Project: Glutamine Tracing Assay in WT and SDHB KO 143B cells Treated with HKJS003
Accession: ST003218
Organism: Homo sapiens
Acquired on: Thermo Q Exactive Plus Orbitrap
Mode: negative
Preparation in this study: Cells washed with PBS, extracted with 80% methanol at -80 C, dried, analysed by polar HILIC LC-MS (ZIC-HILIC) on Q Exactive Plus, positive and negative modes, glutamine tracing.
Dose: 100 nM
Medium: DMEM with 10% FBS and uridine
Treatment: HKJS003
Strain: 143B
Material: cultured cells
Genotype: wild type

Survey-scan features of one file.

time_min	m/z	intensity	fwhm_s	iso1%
12.93	369.198	7.9e4	15	-
12.96	170.996	7.0e4	32	-
12.98	136.891	1.1e5	287	-
12.98	235.079	1.1e5	22	-
13.03	154.946	1.2e5	74	-
13.15	158.054	6.6e4	14	-
13.17	117.020	1.7e5	9	-
13.17	117.045	7.4e4	29	-
13.24	161.913	7.0e4	110	-
13.27	117.020	1.4e5	6	-
13.27	153.091	7.7e4	242	-
13.27	178.073	6.2e4	22	-
13.29	151.039	6.4e4	117	-
13.32	119.035	6.6e4	29	-
13.34	226.073	1.2e5	25	-
13.34	170.046	9.4e4	48	-
13.34	201.089	7.2e4	16	-
13.34	207.088	7.0e4	28	-
13.34	197.082	6.9e4	29	-
13.34	196.910	6.9e4	82	-
13.34	137.054	6.2e4	10	-
13.41	117.020	2.2e5	6	-
13.41	131.083	1.0e5	23	-
13.41	216.853	9.7e4	193	-
13.41	136.949	9.3e4	158	-
13.44	211.073	1.2e5	30	-
13.44	123.030	9.4e4	48	-
13.44	220.084	8.7e4	6	-
13.44	94.040	8.6e4	26	-
13.44	168.041	8.0e4	30	-
13.44	212.057	7.7e4	29	-
13.44	172.070	7.6e4	29	-
13.44	174.041	7.6e4	29	-
13.44	158.054	7.2e4	12	-
13.44	141.066	6.8e4	71	-
13.44	187.073	6.8e4	29	-
13.44	144.019	6.5e4	29	-
13.46	112.936	3.5e5	19	-
13.49	350.861	7.0e4	136	-
13.56	224.916	6.9e4	136	-
13.61	76.003	1.7e5	7	-
13.61	97.003	8.9e4	28	-
13.61	182.047	8.2e4	16	-
13.61	126.019	7.7e4	68	-
13.61	182.056	7.2e4	12	-
13.61	84.027	6.7e4	14	-
13.61	119.035	6.3e4	6	-
13.63	117.020	2.0e5	7	-
13.63	107.037	9.9e4	29	-
13.63	220.084	7.3e4	4	-
13.63	180.041	6.6e4	14	-
13.70	143.036	1.0e5	16	-
13.70	192.077	7.6e4	16	-
13.70	212.057	7.4e4	16	-
13.70	144.019	7.2e4	13	-
13.70	201.089	6.7e4	14	-
13.73	117.020	1.9e5	6	-
13.73	159.030	1.5e5	17	-
13.73	132.039	7.3e4	16	-
13.73	146.046	6.9e4	16	-
13.73	119.035	6.8e4	7	-
13.73	172.070	6.7e4	16	-
13.73	164.065	6.5e4	14	-
13.73	108.032	6.3e4	13	-
13.90	117.020	1.4e5	6	-
13.90	140.071	6.2e4	41	-
13.90	80.010	6.2e4	100	-
13.92	176.941	9.2e4	151	-
13.99	117.020	1.6e5	6	-
14.02	74.992	2.0e5	194	-
14.04	133.065	7.5e4	165	-
14.14	200.173	7.4e4	61	-
14.14	90.026	6.2e4	41	-
14.19	94.003	3.2e5	7	-
14.19	109.003	9.2e4	6	-
14.19	172.070	7.7e4	13	-
14.19	182.056	6.5e4	26	-
14.21	117.020	3.4e5	9	-
14.21	118.004	1.6e5	9	-
14.21	97.003	1.1e5	7	-
14.21	220.084	1.1e5	4	-
14.21	119.035	1.0e5	10	-
14.21	168.041	9.6e4	10	-
14.21	115.029	9.3e4	16	-
14.21	215.068	9.2e4	13	-
14.21	174.041	8.8e4	12	-
14.21	144.019	8.7e4	12	-
14.21	164.057	8.5e4	7	-
14.21	108.032	8.1e4	22	-
14.21	180.041	7.9e4	10	-
14.21	106.036	7.8e4	10	-
14.21	194.057	7.8e4	7	-
14.21	176.065	7.5e4	22	-
14.21	84.027	7.3e4	9	-
14.21	149.082	7.3e4	13	-
14.21	158.054	7.3e4	26	-
14.21	121.003	7.2e4	6	-
14.21	206.068	7.2e4	26	-
14.21	135.038	6.9e4	23	-
14.21	119.043	6.9e4	12	-
14.21	153.066	6.8e4	19	-
14.21	168.077	6.7e4	7	-
14.21	217.084	6.6e4	17	-
14.21	227.094	6.3e4	9	-
14.21	93.045	6.3e4	25	-
14.38	117.020	2.9e5	6	-
14.38	197.083	7.7e4	9	-
14.38	194.057	7.3e4	7	-
14.38	201.089	7.0e4	23	-
14.38	181.051	7.0e4	35	-
14.38	167.045	6.7e4	20	-
14.38	121.059	6.3e4	22	-
14.38	106.044	6.3e4	7	-
14.40	140.965	7.3e4	152	-
14.48	188.046	8.4e4	26	-
14.48	197.058	7.6e4	7	-
14.55	117.020	3.0e5	10	-
14.55	109.003	9.0e4	9	-
14.55	135.038	7.8e4	7	-
14.55	84.027	7.8e4	9	-
14.55	137.071	7.1e4	22	-
14.55	93.045	7.0e4	15	-
14.55	72.992	6.8e4	9	-
14.60	116.042	7.7e4	138	-
14.62	130.094	7.0e4	15	-
14.65	119.043	6.8e4	15	-
14.67	117.020	3.7e5	16	-
14.67	227.068	1.3e5	8	-
14.67	223.074	1.1e5	47	-
14.67	197.058	1.0e5	10	-
14.67	186.067	8.7e4	13	-
14.67	167.045	8.6e4	13	-
14.67	206.068	8.6e4	22	-
14.67	187.073	8.3e4	15	-
14.67	188.082	7.5e4	29	-
14.67	131.043	7.2e4	26	-
14.67	132.031	6.7e4	10	-
14.67	129.045	6.7e4	7	-
14.67	164.115	6.5e4	13	-
14.67	168.077	6.5e4	14	-
14.67	265.085	6.4e4	7	-
14.67	131.090	6.3e4	6	-
14.67	216.052	6.2e4	14	-
14.69	161.082	2.4e5	71	-
14.69	213.089	2.2e5	17	-
14.69	89.013	2.0e5	16	-
14.69	211.073	1.7e5	25	-
14.69	182.047	1.3e5	61	-
14.69	197.083	1.1e5	10	-
14.69	215.057	9.4e4	48	-
14.69	172.070	9.2e4	15	-
14.69	218.104	9.0e4	23	-
14.69	180.041	8.5e4	22	-
14.69	273.111	8.5e4	12	-
14.69	93.000	8.4e4	220	-
14.69	160.070	7.2e4	29	-
14.69	92.013	7.1e4	15	-
14.69	227.094	7.1e4	8	-
14.69	186.041	6.9e4	19	-
14.69	194.057	6.9e4	22	-
14.69	145.040	6.9e4	13	-
14.69	199.098	6.8e4	102	-
14.69	207.052	6.5e4	7	-
14.72	121.059	7.6e4	12	-
14.84	147.019	6.4e4	6	-
14.89	92.928	8.3e4	166	-
14.89	161.913	6.8e4	12	-
14.91	115.014	1.9e5	68	-
14.91	76.003	1.8e5	67	-
14.91	76.987	8.6e4	6	-
14.91	143.045	7.7e4	25	-
14.91	88.003	6.6e4	35	-
14.96	255.100	1.7e5	6	-
14.96	218.104	1.2e5	7	-
14.96	112.003	8.3e4	28	-
14.96	269.116	8.0e4	62	-
14.96	229.073	7.5e4	32	-
14.96	222.078	7.5e4	4	-
14.96	268.096	6.4e4	4	-
15.06	174.078	2.9e5	23	-
15.06	200.094	2.8e5	25	-
15.06	149.035	2.3e5	49	-
15.06	225.089	2.2e5	21	-
15.06	172.051	1.9e5	59	-
15.06	97.003	1.9e5	23	-
15.06	229.084	1.6e5	25	-
15.06	79.029	1.6e5	61	-
15.06	109.003	1.4e5	23	-
15.06	240.089	1.3e5	33	-
15.06	206.068	1.3e5	29	-
15.06	178.073	1.2e5	57	-
15.06	246.100	1.2e5	20	-
15.06	106.036	1.0e5	23	-
15.06	176.065	1.0e5	26	-
15.06	93.045	9.9e4	45	-
15.06	149.082	9.9e4	30	-
15.06	181.072	9.3e4	10	-
15.06	72.992	9.2e4	26	-
15.06	252.101	9.2e4	20	-
15.06	234.100	8.9e4	20	-
